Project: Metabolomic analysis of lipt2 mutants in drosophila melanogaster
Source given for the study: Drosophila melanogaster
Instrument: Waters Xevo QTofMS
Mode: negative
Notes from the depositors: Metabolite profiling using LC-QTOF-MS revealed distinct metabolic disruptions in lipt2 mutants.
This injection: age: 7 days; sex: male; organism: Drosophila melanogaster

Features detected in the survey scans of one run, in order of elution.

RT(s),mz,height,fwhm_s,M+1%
358,120.924,5.1e0,6,-
359,119.035,1.7e1,6,-
359,130.946,1.1e1,4,-
359,157.116,3.0e0,3,-
359,142.903,2.0e0,3,-
360,142.016,1.6e1,6,-
360,118.969,8.5e0,3,-
360,384.992,2.7e1,5,-
360,74.944,9.1e0,10,-
360,174.826,2.0e0,6,-
361,118.926,2.6e1,8,-
361,192.012,3.0e0,6,-
361,325.957,2.0e0,11,-
362,96.970,5.1e0,8,-
362,103.000,4.7e0,5,-
362,199.802,3.0e0,9,-
363,89.025,1.2e1,3,-
363,352.936,9.1e0,4,-
363,116.933,5.2e0,3,-
363,225.998,2.0e0,6,-
363,168.830,6.1e0,6,-
363,90.999,4.1e0,8,-
363,174.114,4.1e0,11,-
363,98.942,2.0e0,4,-
364,120.932,9.0e0,8,-
365,94.922,5.1e0,5,-
365,134.944,1.7e1,23,-
365,118.968,8.1e0,3,-
366,181.065,1.9e1,8,-
366,200.097,1.7e1,10,-
366,101.021,5.1e0,3,-
366,143.981,4.1e0,6,-
369,60.017,8.1e0,5,-
369,104.960,4.0e0,8,-
370,144.971,1.1e1,6,-
370,158.675,5.1e0,4,-
370,174.826,3.0e0,6,-
370,87.010,2.4e1,8,-
370,145.050,1.3e1,6,-
370,99.043,9.7e0,16,-
372,116.973,2.2e1,14,-
372,92.932,9.8e0,13,-
372,170.835,7.0e0,4,-
372,120.925,7.1e0,15,-
372,114.053,4.1e0,6,-
372,249.983,2.0e0,6,-
373,119.032,2.6e1,10,-
373,110.900,2.3e1,14,-
373,92.926,1.3e1,7,-
373,100.934,1.3e1,9,-
373,238.990,9.1e0,7,-
373,74.939,8.1e0,14,-
374,112.982,1.7e1,13,-
374,202.093,1.3e1,10,-
374,94.923,6.9e0,6,-
374,338.938,5.1e0,6,-
374,99.008,5.1e0,4,-
374,133.015,7.1e0,5,-
375,197.025,1.0e1,7,-
376,130.947,1.9e1,10,-
376,73.031,7.1e0,10,-
377,119.036,2.3e1,9,-
377,112.987,1.5e1,8,-
377,200.095,2.3e1,13,-
378,228.157,1.6e1,8,-
378,254.970,7.1e0,4,-
378,128.001,4.1e0,5,-
378,161.043,3.0e0,6,-
379,100.936,1.1e1,4,-
379,102.961,8.1e0,6,-
379,227.967,3.0e0,5,-
381,136.896,6.1e0,6,-
381,102.956,8.1e0,6,-
383,858.052,3.0e0,3,-
384,738.028,2.0e1,4,-
384,195.799,3.0e0,4,-
385,89.022,1.3e1,4,-
386,294.018,1.8e1,4,-
386,192.958,8.1e0,4,-
386,99.010,4.1e0,7,-
387,110.897,1.4e1,16,-
387,236.075,9.6e0,4,-
387,257.068,5.1e0,5,-
387,88.046,3.0e0,6,-
387,80.973,2.0e0,6,-
388,108.901,2.7e1,10,-
388,265.070,5.1e0,6,-
388,201.024,5.1e0,8,-
388,104.954,4.1e0,8,-
389,116.974,1.5e1,8,-
389,229.163,5.1e0,11,-
390,116.970,2.5e1,4,-
390,144.976,1.0e1,8,-
390,118.973,6.1e0,8,-
391,73.030,1.7e1,7,-
391,89.027,9.6e0,15,-
391,112.986,1.8e1,8,-
391,100.936,1.1e1,6,-
392,234.063,1.1e1,3,-
393,119.033,2.1e1,11,-
393,228.160,1.2e1,10,-
393,100.933,1.0e1,6,-
393,412.938,4.1e0,6,-
393,128.038,4.1e0,6,-
393,137.023,2.9e1,8,-
393,202.986,1.9e1,11,-
393,112.896,5.9e0,9,-
393,93.035,4.1e0,7,-
394,202.095,1.1e1,4,-
395,356.141,1.4e1,4,-
395,259.883,3.0e0,5,-
395,161.002,2.2e0,4,-
396,87.010,2.0e1,5,-
396,71.013,2.0e1,8,-
396,89.023,1.7e1,8,-
397,133.218,1.8e1,5,-
397,130.942,9.1e0,8,-
397,177.917,3.0e0,4,-
398,230.054,2.7e1,6,-
398,170.967,7.1e0,5,-
399,117.017,1.7e1,3,-
399,190.976,5.1e0,8,-
400,116.971,1.5e1,10,-
400,232.054,8.1e0,7,-
400,228.043,8.1e0,4,-
400,201.802,7.1e0,6,-
400,118.968,6.4e0,6,-
400,87.007,2.0e1,5,-
401,200.096,1.7e1,5,-
402,112.037,1.5e1,6,-
403,112.983,1.5e1,7,-
404,94.927,6.1e0,5,-
404,119.034,2.1e1,20,-
404,69.033,1.8e1,6,-
404,117.020,1.5e1,5,-
404,60.017,1.2e1,6,-
405,352.945,5.1e0,6,-
405,68.995,2.9e0,5,-
405,614.748,2.0e0,5,-
406,184.983,2.2e1,5,-
406,85.030,1.9e1,6,-
406,103.038,1.8e1,4,-
406,266.983,1.2e1,5,-
406,356.961,3.2e0,5,-
407,220.961,1.8e1,4,-
407,142.018,1.3e1,10,-
407,204.988,8.1e0,6,-
407,149.503,5.1e0,6,-
407,116.931,4.1e0,4,-
407,157.997,2.4e1,9,-
407,218.008,7.1e0,8,-
407,347.987,5.1e0,5,-
408,143.974,5.1e0,6,-
409,103.041,1.2e1,4,-
410,116.972,2.4e1,8,-
410,181.071,1.7e1,9,-
410,89.023,1.1e1,8,-
410,434.947,3.0e0,6,-
410,271.896,2.0e0,5,-
411,100.933,1.1e1,6,-
412,110.899,1.9e1,7,-
412,108.901,2.4e1,6,-
412,101.026,1.6e1,7,-
412,197.029,1.2e1,8,-
412,199.801,1.0e1,6,-
412,104.952,4.1e0,3,-
413,114.019,1.4e1,4,-
413,112.899,4.1e0,4,-
414,157.993,2.2e1,7,-
414,130.943,1.2e1,5,-
414,264.131,3.5e0,4,-
414,88.047,3.0e0,6,-
414,177.038,2.0e0,6,-
415,112.038,1.0e1,11,-
415,185.063,8.1e0,8,-
417,99.044,2.6e1,8,-
417,789.024,6.1e0,4,-
418,715.109,2.7e1,4,-
418,806.993,1.2e1,4,-
418,71.011,7.1e0,5,-
418,459.928,4.1e0,6,-
419,74.940,1.0e1,9,-
419,808.986,2.0e0,4,-
420,117.021,1.1e1,9,-
420,579.979,2.0e0,4,-
421,200.099,2.7e1,8,-
421,172.088,3.0e0,4,-
422,171.065,9.1e0,7,-
422,192.959,7.0e0,5,-
422,194.957,3.0e0,5,-
422,496.917,2.0e0,7,-
423,130.949,1.3e1,6,-
423,228.156,1.0e1,7,-
423,113.020,6.9e0,6,-
423,110.899,2.2e1,14,-
423,134.894,1.6e1,3,-
423,87.009,1.0e1,8,-
423,218.004,1.0e1,8,-
423,92.930,6.1e0,6,-
424,134.944,1.2e1,7,-
424,103.038,4.1e0,10,-
424,162.933,4.1e0,7,-
425,195.818,1.1e1,7,-
425,185.060,9.1e0,4,-
425,256.968,3.0e0,6,-
426,94.927,8.1e0,6,-
426,116.926,4.5e0,8,-
426,136.891,4.1e0,6,-
427,147.029,1.5e1,4,-
427,218.138,5.1e0,7,-
427,172.837,3.0e0,8,-
427,187.080,3.0e0,8,-
428,186.072,1.7e1,11,-
428,100.934,1.3e1,6,-
428,101.023,9.1e0,6,-
428,125.043,7.1e0,6,-
428,112.985,2.6e1,11,-
428,118.928,2.1e1,14,-
428,161.041,7.5e0,4,-
429,144.974,1.6e1,13,-
429,97.065,5.1e0,4,-
430,92.926,7.1e0,14,-
430,256.968,3.0e0,6,-
430,247.974,1.7e1,6,-
430,228.160,1.4e1,6,-
430,159.069,6.1e0,5,-
431,112.036,1.2e1,7,-
431,71.017,5.8e0,13,-
432,88.041,2.0e1,4,-
432,134.947,1.2e1,10,-
433,202.094,9.1e0,17,-
433,129.053,3.1e0,8,-
435,181.073,2.0e1,10,-
435,143.974,9.1e0,8,-
435,108.903,2.7e1,23,-
435,74.943,1.1e1,10,-
435,101.021,6.1e0,6,-
435,104.953,4.1e0,10,-
436,157.995,2.6e1,22,-
436,102.959,1.4e1,4,-
436,130.945,1.1e1,5,-
437,195.817,1.5e1,4,-
437,186.078,2.0e1,6,-
437,103.040,4.1e0,8,-
438,118.928,2.5e1,6,-
438,156.101,6.1e0,3,-
438,61.018,3.0e0,9,-
439,116.972,2.3e1,22,-
439,110.901,1.9e1,8,-
439,118.971,8.1e0,4,-
439,129.019,7.1e0,6,-
439,218.005,6.3e0,11,-
440,142.019,1.5e1,5,-
440,89.024,1.5e1,17,-
442,128.037,1.6e1,4,-
442,170.044,9.1e0,7,-
442,225.068,5.1e0,6,-
443,171.066,8.1e0,7,-
443,57.039,5.1e0,2,-
444,201.800,1.4e1,3,-
444,134.896,1.3e1,10,-
444,99.008,1.1e1,8,-
444,718.929,6.1e0,4,-
444,350.974,2.6e1,4,-
444,218.945,2.2e1,7,-
444,227.018,6.1e0,6,-
444,267.948,2.0e0,4,-
445,202.985,2.1e1,7,-
445,73.031,1.5e1,8,-
445,266.932,1.2e1,6,-
445,127.040,1.1e1,4,-
445,83.011,3.0e0,6,-
446,256.905,1.8e1,6,-
446,101.948,4.4e0,5,-
447,264.972,1.0e1,6,-
447,191.011,4.1e0,5,-
447,159.342,2.0e0,6,-
447,181.073,1.8e1,4,-
448,119.034,2.4e1,9,-
449,99.045,4.1e0,7,-
449,88.042,1.8e1,5,-
449,87.011,1.0e1,7,-
449,352.941,6.1e0,6,-
449,98.022,2.0e0,6,-
450,450.905,3.0e0,4,-
451,200.097,2.0e1,10,-
451,202.089,1.2e1,6,-
451,100.931,9.1e0,6,-
451,130.055,4.1e0,4,-
452,87.045,2.5e1,32,-
452,268.975,7.1e0,4,-
452,168.835,5.1e0,12,-
453,110.026,7.1e0,8,-
453,91.006,5.1e0,4,-
453,310.969,2.0e0,4,-
454,118.931,1.9e1,10,-
454,280.908,2.0e0,5,-
454,181.073,1.6e1,4,-
454,147.063,9.3e0,6,-
455,108.903,1.9e1,15,-
455,74.940,9.1e0,11,-
455,105.018,4.1e0,4,-
456,128.959,2.2e1,15,-
456,100.936,1.0e1,6,-
456,110.900,1.6e1,29,-
456,238.989,6.1e0,5,-
457,134.891,9.1e0,5,-
457,92.931,9.1e0,17,-
458,372.077,2.4e1,5,-
458,108.900,2.0e1,13,-
458,219.052,8.1e0,4,-
458,104.952,5.1e0,10,-
458,103.040,4.1e0,9,-
458,171.008,3.0e0,4,-
458,127.079,3.0e0,5,-
459,134.944,1.1e1,12,-
459,147.026,9.7e0,4,-
460,134.939,1.6e1,10,-
460,197.812,1.4e1,6,-
460,125.040,5.9e0,4,-
460,83.052,5.7e0,7,-
460,88.990,4.9e0,11,-
461,142.019,1.6e1,15,-
461,159.063,1.2e1,6,-
461,102.956,1.0e1,11,-
461,87.012,7.1e0,6,-
461,169.049,6.1e0,3,-
461,73.026,3.0e0,8,-
461,132.946,2.5e1,27,-
462,161.079,1.1e1,6,-
462,574.084,4.1e0,6,-
463,134.893,1.2e1,5,-
463,299.009,5.1e0,11,-
463,220.043,4.1e0,3,-
464,185.025,6.0e0,7,-
464,359.948,3.0e0,6,-
464,99.005,3.0e0,7,-
465,202.986,2.1e1,13,-
465,116.972,1.8e1,17,-
465,171.061,9.2e0,4,-
465,181.068,2.0e1,22,-
465,155.002,2.0e0,9,-
466,138.972,3.0e0,4,-
467,200.098,2.2e1,8,-
467,143.972,6.7e0,6,-
467,114.020,6.3e0,8,-
468,238.991,1.0e1,6,-
468,175.055,7.8e0,4,-
468,192.960,6.1e0,6,-
468,431.883,3.0e0,6,-
468,118.930,2.0e1,6,-
468,134.944,1.5e1,5,-
468,201.025,6.1e0,4,-
468,83.045,4.1e0,6,-
468,91.004,4.1e0,4,-
469,195.810,2.5e1,27,-
469,112.983,2.4e1,10,-
469,199.808,1.3e1,5,-
469,105.024,3.0e0,6,-
470,161.080,1.1e1,4,-
470,115.003,1.0e1,8,-
470,117.053,5.1e0,7,-
470,112.036,4.1e0,3,-
471,133.013,1.3e1,11,-
471,178.956,8.7e0,6,-
471,83.053,4.1e0,6,-
472,202.990,2.0e1,10,-
472,134.892,1.7e1,6,-
472,145.014,1.2e1,4,-
472,87.008,1.2e1,17,-
472,293.108,4.1e0,4,-
472,194.286,2.0e0,6,-
473,197.809,2.7e1,6,-
473,343.522,2.5e1,5,-
473,132.862,4.1e0,6,-
473,180.864,4.1e0,5,-
474,202.092,1.2e1,8,-
475,280.126,2.7e1,4,-
475,199.803,1.4e1,8,-
475,127.042,1.4e1,10,-
475,74.943,1.1e1,6,-
475,201.033,5.1e0,8,-
475,172.829,5.1e0,6,-
475,200.101,2.0e1,5,-
475,351.992,9.1e0,6,-
475,100.001,6.1e0,3,-
475,123.053,2.0e0,6,-
476,128.956,2.2e1,11,-
477,94.928,6.1e0,8,-
477,73.033,3.0e0,6,-
477,132.947,2.6e1,11,-
477,130.943,1.3e1,9,-
477,161.081,1.1e1,5,-
477,71.015,3.0e0,8,-
477,61.018,2.0e0,8,-
478,128.959,1.9e1,5,-
478,103.045,4.1e0,4,-
478,159.486,2.0e0,6,-
478,88.990,2.0e0,8,-
479,120.925,1.0e1,4,-
